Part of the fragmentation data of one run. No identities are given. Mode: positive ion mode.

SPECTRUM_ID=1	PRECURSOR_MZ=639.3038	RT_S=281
peak_mz | Relative intensity
89.0610 | 94
133.0841 | 64
301.1534 | 239
429.1670 | 272
430.1723 | 123
431.1786 | 143
516.2361 | 110
637.2917 | 114
637.3942 | 58
639.3021 | 999
//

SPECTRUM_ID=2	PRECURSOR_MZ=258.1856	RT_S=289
peak_mz | Relative intensity
121.1010 | 55
159.0658 | 93
172.0767 | 160
173.0855 | 51
194.1034 | 51
201.1277 | 51
207.0443 | 58
255.1683 | 60
256.2673 | 78
258.1870 | 999
//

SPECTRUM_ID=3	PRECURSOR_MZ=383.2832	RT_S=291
peak_mz | Relative intensity
89.0611 | 11
127.1111 | 13
171.1381 | 999
172.1414 | 119
365.2527 | 125
366.2560 | 23
//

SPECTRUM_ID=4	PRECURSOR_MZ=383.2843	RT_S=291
peak_mz | Relative intensity
127.1104 | 10
133.0846 | 12
171.1381 | 999
172.1407 | 119
173.1440 | 15
365.2525 | 150
366.2575 | 26
//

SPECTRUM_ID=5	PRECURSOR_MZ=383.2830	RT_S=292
peak_mz | Relative intensity
133.0887 | 13
171.1379 | 999
172.1419 | 111
365.2534 | 119
366.2556 | 35
//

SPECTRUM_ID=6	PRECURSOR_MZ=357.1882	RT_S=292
peak_mz | Relative intensity
98.9849 | 40
131.0830 | 43
143.0306 | 35
181.1585 | 38
195.0241 | 34
199.1562 | 40
299.1690 | 40
311.2696 | 52
355.2592 | 123
357.1895 | 999
//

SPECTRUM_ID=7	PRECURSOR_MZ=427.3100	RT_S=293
peak_mz | Relative intensity
89.0591 | 19
133.0859 | 30
171.1379 | 999
172.1413 | 117
177.1109 | 15
409.2804 | 216
410.2840 | 56
427.3052 | 15
//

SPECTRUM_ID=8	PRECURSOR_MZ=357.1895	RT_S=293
peak_mz | Relative intensity
133.0626 | 54
171.1237 | 75
185.1369 | 64
212.8691 | 56
247.1733 | 58
261.0892 | 61
319.2318 | 64
355.1594 | 66
355.2454 | 101
357.1858 | 999
//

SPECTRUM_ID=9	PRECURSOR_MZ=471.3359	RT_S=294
peak_mz | Relative intensity
89.0605 | 28
133.0869 | 29
171.1383 | 999
172.1415 | 91
177.1127 | 19
303.2182 | 11
453.3064 | 172
454.3096 | 46
469.2054 | 15
471.3368 | 32
//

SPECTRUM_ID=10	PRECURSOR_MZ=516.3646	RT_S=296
peak_mz | Relative intensity
89.0599 | 44
133.0870 | 46
171.1382 | 999
172.1418 | 107
177.1123 | 21
303.2170 | 11
497.3326 | 177
498.3353 | 52
514.3590 | 251
516.3646 | 11
//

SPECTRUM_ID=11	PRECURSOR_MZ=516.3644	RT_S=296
peak_mz | Relative intensity
89.0597 | 44
133.0851 | 49
171.1383 | 999
172.1417 | 107
177.1118 | 26
303.2169 | 13
497.3314 | 190
498.3339 | 48
514.3588 | 240
516.3585 | 14
//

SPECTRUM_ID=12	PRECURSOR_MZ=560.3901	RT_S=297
peak_mz | Relative intensity
89.0595 | 49
133.0867 | 49
171.1381 | 999
172.1413 | 101
177.1122 | 23
303.2175 | 17
541.3582 | 170
542.3631 | 41
558.3853 | 367
560.3924 | 25
//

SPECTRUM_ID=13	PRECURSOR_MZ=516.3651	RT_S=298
peak_mz | Relative intensity
89.0599 | 39
133.0851 | 37
171.1382 | 999
172.1417 | 100
177.1117 | 17
303.2135 | 14
497.3310 | 146
498.3352 | 40
514.3577 | 210
//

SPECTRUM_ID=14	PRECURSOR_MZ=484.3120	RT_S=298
peak_mz | Relative intensity
113.0946 | 34
171.1382 | 999
172.1429 | 129
215.1659 | 30
259.1938 | 38
361.2024 | 27
467.2788 | 62
468.3223 | 30
482.2589 | 30
484.3088 | 211
//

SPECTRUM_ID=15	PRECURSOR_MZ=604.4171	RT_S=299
peak_mz | Relative intensity
89.0596 | 54
133.0859 | 64
171.1379 | 999
172.1419 | 94
173.1443 | 14
177.1118 | 22
585.3843 | 173
586.3867 | 55
602.4119 | 509
604.4169 | 36
//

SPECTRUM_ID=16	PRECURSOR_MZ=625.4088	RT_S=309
peak_mz | Relative intensity
243.9413 | 32
245.9364 | 40
246.9215 | 32
411.2507 | 261
412.2525 | 73
477.9864 | 34
540.0073 | 81
558.0192 | 42
622.0285 | 999
623.0326 | 252
//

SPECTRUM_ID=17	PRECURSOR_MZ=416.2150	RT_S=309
peak_mz | Relative intensity
107.0839 | 27
119.0855 | 999
120.0890 | 115
129.0534 | 20
133.0643 | 14
135.0797 | 157
147.0657 | 15
281.1385 | 31
282.1396 | 14
416.2142 | 23
//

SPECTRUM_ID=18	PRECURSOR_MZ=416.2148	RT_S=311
peak_mz | Relative intensity
107.0856 | 29
119.0853 | 999
120.0884 | 127
129.0556 | 19
133.0638 | 18
135.0797 | 164
147.0625 | 15
281.1373 | 31
341.1907 | 13
416.2116 | 23
//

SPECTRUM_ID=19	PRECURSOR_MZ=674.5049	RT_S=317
peak_mz | Relative intensity
117.0910 | 556
131.0724 | 99
175.1315 | 98
184.0826 | 82
233.1750 | 213
305.1981 | 87
657.4800 | 403
658.4810 | 103
665.7203 | 85
674.5096 | 999
//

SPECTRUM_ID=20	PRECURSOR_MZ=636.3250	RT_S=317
peak_mz | Relative intensity
129.0718 | 304
199.1486 | 999
257.1905 | 334
259.1717 | 400
319.1866 | 213
497.2633 | 189
557.2992 | 200
559.2718 | 525
560.2928 | 204
636.3264 | 255
//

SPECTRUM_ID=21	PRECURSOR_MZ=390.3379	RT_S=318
peak_mz | Relative intensity
95.0852 | 59
119.0832 | 52
149.1304 | 119
165.1583 | 51
298.2721 | 231
371.2548 | 135
372.2550 | 55
388.2467 | 59
388.2893 | 66
390.3356 | 999
//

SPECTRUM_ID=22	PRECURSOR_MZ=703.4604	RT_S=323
peak_mz | Relative intensity
159.1155 | 121
213.1642 | 114
337.2502 | 309
338.2524 | 169
355.2628 | 999
356.2681 | 340
357.2787 | 303
358.2845 | 115
373.2748 | 812
374.2754 | 307
//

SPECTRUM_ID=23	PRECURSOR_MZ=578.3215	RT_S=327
peak_mz | Relative intensity
119.0844 | 326
131.0866 | 329
201.1655 | 596
202.1678 | 291
261.1869 | 673
381.2274 | 384
439.2661 | 334
441.2533 | 565
501.2711 | 999
578.3224 | 311
//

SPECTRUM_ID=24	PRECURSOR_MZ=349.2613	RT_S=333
peak_mz | Relative intensity
81.0688 | 76
95.0855 | 284
109.0985 | 86
151.1495 | 381
199.1692 | 999
200.1711 | 104
211.1687 | 241
271.1901 | 219
331.2619 | 265
332.2708 | 51
//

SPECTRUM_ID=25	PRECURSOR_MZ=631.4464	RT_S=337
peak_mz | Relative intensity
89.0596 | 53
133.0856 | 53
177.1134 | 19
199.1698 | 999
200.1726 | 114
201.1772 | 10
243.1933 | 10
613.4176 | 115
614.4187 | 37
631.4467 | 158
//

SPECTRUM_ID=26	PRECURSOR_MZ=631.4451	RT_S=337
peak_mz | Relative intensity
89.0598 | 57
133.0857 | 63
177.1121 | 15
199.1693 | 999
200.1734 | 149
331.2470 | 12
613.4178 | 114
614.4218 | 35
631.4457 | 130
//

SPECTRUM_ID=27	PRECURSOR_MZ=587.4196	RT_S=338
peak_mz | Relative intensity
89.0595 | 39
133.0862 | 43
177.1127 | 22
199.1695 | 999
200.1728 | 115
569.3890 | 138
570.3947 | 40
571.4008 | 15
584.2747 | 14
587.4199 | 113
//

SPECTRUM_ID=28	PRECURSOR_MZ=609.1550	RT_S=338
peak_mz | Relative intensity
133.0837 | 151
163.0394 | 363
193.0505 | 249
199.1694 | 999
207.0635 | 657
237.0752 | 354
399.1096 | 228
429.1160 | 184
606.3511 | 232
607.3484 | 267
//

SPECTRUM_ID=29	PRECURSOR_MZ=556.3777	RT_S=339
peak_mz | Relative intensity
89.0583 | 81
103.0369 | 110
103.0753 | 46
155.0671 | 49
199.1698 | 999
200.1741 | 291
201.1689 | 44
257.1865 | 58
539.3389 | 136
540.3461 | 52
//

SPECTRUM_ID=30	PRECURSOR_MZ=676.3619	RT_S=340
peak_mz | Relative intensity
89.0591 | 77
133.0832 | 60
145.1003 | 46
199.1702 | 999
200.1745 | 78
299.2029 | 72
349.1779 | 100
599.3113 | 62
657.4456 | 148
674.4715 | 474
//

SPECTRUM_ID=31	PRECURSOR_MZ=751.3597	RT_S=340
peak_mz | Relative intensity
87.0447 | 169
133.0861 | 164
155.0740 | 233
173.1332 | 135
177.1128 | 240
197.1316 | 132
419.1722 | 254
691.3195 | 185
692.3231 | 177
751.3516 | 999
//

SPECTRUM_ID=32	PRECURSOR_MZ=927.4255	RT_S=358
peak_mz | Relative intensity
133.0857 | 141
181.1060 | 115
219.1200 | 117
366.2504 | 136
826.5654 | 175
867.4065 | 148
868.3925 | 137
923.4437 | 193
925.4442 | 489
927.4185 | 999
//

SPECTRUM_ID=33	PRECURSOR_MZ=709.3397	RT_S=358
peak_mz | Relative intensity
102.0668 | 151
529.2761 | 178
566.5515 | 166
589.2959 | 183
649.3271 | 185
650.3114 | 162
651.3242 | 185
707.3592 | 141
707.5826 | 141
709.3397 | 999
//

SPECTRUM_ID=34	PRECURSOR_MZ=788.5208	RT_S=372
peak_mz | Relative intensity
89.0594 | 118
133.0859 | 153
177.1115 | 61
227.2011 | 999
228.2046 | 110
247.2055 | 50
291.2332 | 38
773.5281 | 43
780.5102 | 28
788.5224 | 172
//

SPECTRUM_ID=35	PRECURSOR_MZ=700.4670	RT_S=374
peak_mz | Relative intensity
89.0599 | 77
133.0858 | 83
177.1126 | 39
227.2008 | 999
228.2042 | 139
247.2047 | 21
685.4741 | 69
686.4761 | 14
691.9578 | 14
700.4673 | 68
//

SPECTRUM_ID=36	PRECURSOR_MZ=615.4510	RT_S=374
peak_mz | Relative intensity
89.0595 | 61
133.0858 | 81
177.1120 | 36
227.2008 | 999
228.2043 | 163
597.4218 | 167
598.4257 | 53
603.9044 | 17
612.4132 | 20
615.4506 | 191
//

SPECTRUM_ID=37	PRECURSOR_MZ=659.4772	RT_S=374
peak_mz | Relative intensity
89.0597 | 65
133.0857 | 78
177.1120 | 32
227.2009 | 999
228.2046 | 138
641.4487 | 94
642.4497 | 37
656.4396 | 31
656.9456 | 19
659.4770 | 159
//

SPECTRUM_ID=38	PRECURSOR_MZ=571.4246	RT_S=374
peak_mz | Relative intensity
89.0598 | 48
133.0855 | 51
177.1124 | 23
227.2010 | 999
228.2040 | 155
229.2076 | 15
359.2798 | 10
553.3947 | 118
554.3994 | 40
571.4240 | 83
//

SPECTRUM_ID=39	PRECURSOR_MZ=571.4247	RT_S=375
peak_mz | Relative intensity
89.0598 | 40
133.0862 | 49
177.1123 | 31
227.2010 | 999
228.2046 | 156
229.2062 | 12
553.3953 | 197
554.3989 | 57
555.4023 | 13
571.4249 | 139
//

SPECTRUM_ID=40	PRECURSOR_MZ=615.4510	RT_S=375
peak_mz | Relative intensity
89.0596 | 55
133.0859 | 62
177.1117 | 27
227.2011 | 999
228.2045 | 152
229.2077 | 13
597.4207 | 107
598.4258 | 42
612.4105 | 10
615.4517 | 122
//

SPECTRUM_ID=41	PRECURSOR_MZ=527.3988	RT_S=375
peak_mz | Relative intensity
89.0593 | 34
133.0858 | 38
177.1117 | 17
227.2012 | 999
228.2049 | 148
229.2081 | 14
509.3689 | 141
510.3727 | 42
527.4000 | 50
//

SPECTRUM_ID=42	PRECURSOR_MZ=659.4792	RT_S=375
peak_mz | Relative intensity
89.0595 | 67
133.0857 | 83
177.1123 | 32
227.2010 | 999
228.2041 | 132
641.4447 | 92
642.4520 | 39
656.4388 | 21
656.9449 | 20
659.4769 | 164
//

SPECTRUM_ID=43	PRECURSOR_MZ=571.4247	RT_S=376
peak_mz | Relative intensity
89.0593 | 43
133.0857 | 51
177.1122 | 24
227.2009 | 999
228.2043 | 161
229.2073 | 18
553.3951 | 156
554.3984 | 50
571.4237 | 101
//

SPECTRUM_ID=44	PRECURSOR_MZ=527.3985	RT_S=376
peak_mz | Relative intensity
89.0598 | 31
133.0858 | 39
177.1131 | 16
221.1399 | 10
227.2008 | 999
228.2042 | 149
229.2077 | 14
509.3680 | 150
510.3720 | 42
527.3979 | 53
//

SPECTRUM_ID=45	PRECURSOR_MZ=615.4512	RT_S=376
peak_mz | Relative intensity
89.0599 | 54
133.0857 | 69
177.1126 | 26
227.2009 | 999
228.2046 | 158
229.2082 | 19
597.4213 | 114
598.4267 | 38
612.4171 | 13
615.4506 | 120
//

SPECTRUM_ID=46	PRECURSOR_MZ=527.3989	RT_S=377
peak_mz | Relative intensity
89.0596 | 37
133.0859 | 38
177.1124 | 19
227.2011 | 999
228.2043 | 140
229.2073 | 20
509.3691 | 152
510.3728 | 49
527.3994 | 49
//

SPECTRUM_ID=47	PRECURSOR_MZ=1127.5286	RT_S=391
peak_mz | Relative intensity
155.0707 | 99
707.3680 | 116
767.4081 | 81
828.4233 | 85
887.4423 | 110
947.4554 | 93
1007.4936 | 111
1067.5114 | 136
1125.5475 | 215
1127.5308 | 999
//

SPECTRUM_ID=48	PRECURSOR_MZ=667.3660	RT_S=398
peak_mz | Relative intensity
133.0853 | 144
325.2716 | 226
487.3080 | 196
547.3279 | 136
548.3232 | 119
607.3502 | 194
608.3503 | 138
665.3435 | 132
665.3951 | 144
667.3678 | 999
//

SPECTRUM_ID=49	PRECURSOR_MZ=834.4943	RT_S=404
peak_mz | Relative intensity
133.0871 | 771
135.1172 | 537
147.1199 | 702
397.3109 | 611
599.3514 | 571
659.3801 | 702
717.4207 | 634
757.4542 | 559
777.4456 | 834
779.4186 | 999
//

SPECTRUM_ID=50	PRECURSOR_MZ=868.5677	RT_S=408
peak_mz | Relative intensity
133.0901 | 35
255.2326 | 63
256.2377 | 130
257.2375 | 49
639.3509 | 38
809.4441 | 42
864.6183 | 71
865.4960 | 36
865.6167 | 81
868.5699 | 999
//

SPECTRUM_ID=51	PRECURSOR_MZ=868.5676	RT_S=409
peak_mz | Relative intensity
133.0838 | 71
247.2066 | 51
255.2310 | 152
256.2323 | 73
257.2386 | 64
864.6237 | 66
865.5367 | 75
865.6201 | 55
866.5081 | 42
868.5723 | 999
//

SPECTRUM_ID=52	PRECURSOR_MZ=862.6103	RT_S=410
peak_mz | Relative intensity
89.0600 | 102
133.0987 | 21
177.1115 | 42
255.2331 | 999
256.2366 | 95
335.2412 | 23
845.5905 | 22
846.5898 | 32
859.5195 | 29
862.6099 | 403
//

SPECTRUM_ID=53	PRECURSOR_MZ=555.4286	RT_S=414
peak_mz | Relative intensity
89.0604 | 24
133.0871 | 28
255.2325 | 999
256.2361 | 193
257.2386 | 26
537.3998 | 133
538.4085 | 43
539.4106 | 11
553.3345 | 12
555.4268 | 59
//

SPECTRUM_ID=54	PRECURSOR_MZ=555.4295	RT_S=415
peak_mz | Relative intensity
89.0598 | 26
133.0859 | 34
177.1098 | 21
255.2324 | 999
256.2359 | 169
257.2395 | 14
537.3999 | 212
538.4033 | 71
553.3347 | 11
555.4293 | 110
//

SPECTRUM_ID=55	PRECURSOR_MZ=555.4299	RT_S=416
peak_mz | Relative intensity
89.0594 | 14
133.0857 | 25
177.1099 | 12
255.2324 | 999
256.2359 | 158
257.2408 | 12
537.4012 | 144
538.4037 | 43
553.3354 | 12
555.4300 | 65
//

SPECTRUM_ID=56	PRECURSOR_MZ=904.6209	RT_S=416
peak_mz | Relative intensity
133.0868 | 63
171.1382 | 999
172.1423 | 131
199.1694 | 53
215.1652 | 36
784.4548 | 36
843.4791 | 80
844.4797 | 34
901.5773 | 52
904.6223 | 391
//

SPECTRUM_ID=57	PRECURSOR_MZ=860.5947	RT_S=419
peak_mz | Relative intensity
89.0609 | 35
133.0870 | 64
143.1063 | 36
161.1343 | 22
171.1377 | 999
172.1418 | 61
173.1355 | 19
199.1684 | 30
215.1631 | 32
860.5934 | 411
//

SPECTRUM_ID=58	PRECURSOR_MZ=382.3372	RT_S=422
peak_mz | Relative intensity
100.0729 | 999
109.0658 | 660
127.1488 | 491
131.0884 | 491
153.1234 | 339
156.0685 | 390
272.1581 | 610
323.1821 | 372
336.2745 | 288
363.3300 | 457
//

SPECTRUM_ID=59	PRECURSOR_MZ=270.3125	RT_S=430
peak_mz | Relative intensity
184.0776 | 64
195.2074 | 89
270.3148 | 999
//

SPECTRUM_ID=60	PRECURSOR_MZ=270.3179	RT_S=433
peak_mz | Relative intensity
85.1023 | 53
109.0259 | 46
193.9341 | 35
203.0318 | 56
210.2193 | 37
228.2357 | 32
251.2013 | 32
268.0818 | 35
270.3162 | 999
//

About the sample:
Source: Homo sapiens
MS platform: maXis
Study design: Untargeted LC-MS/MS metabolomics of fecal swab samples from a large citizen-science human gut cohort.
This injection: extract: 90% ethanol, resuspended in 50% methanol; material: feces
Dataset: AmericanGut3K dataset
Keywords: Fecal
MassIVE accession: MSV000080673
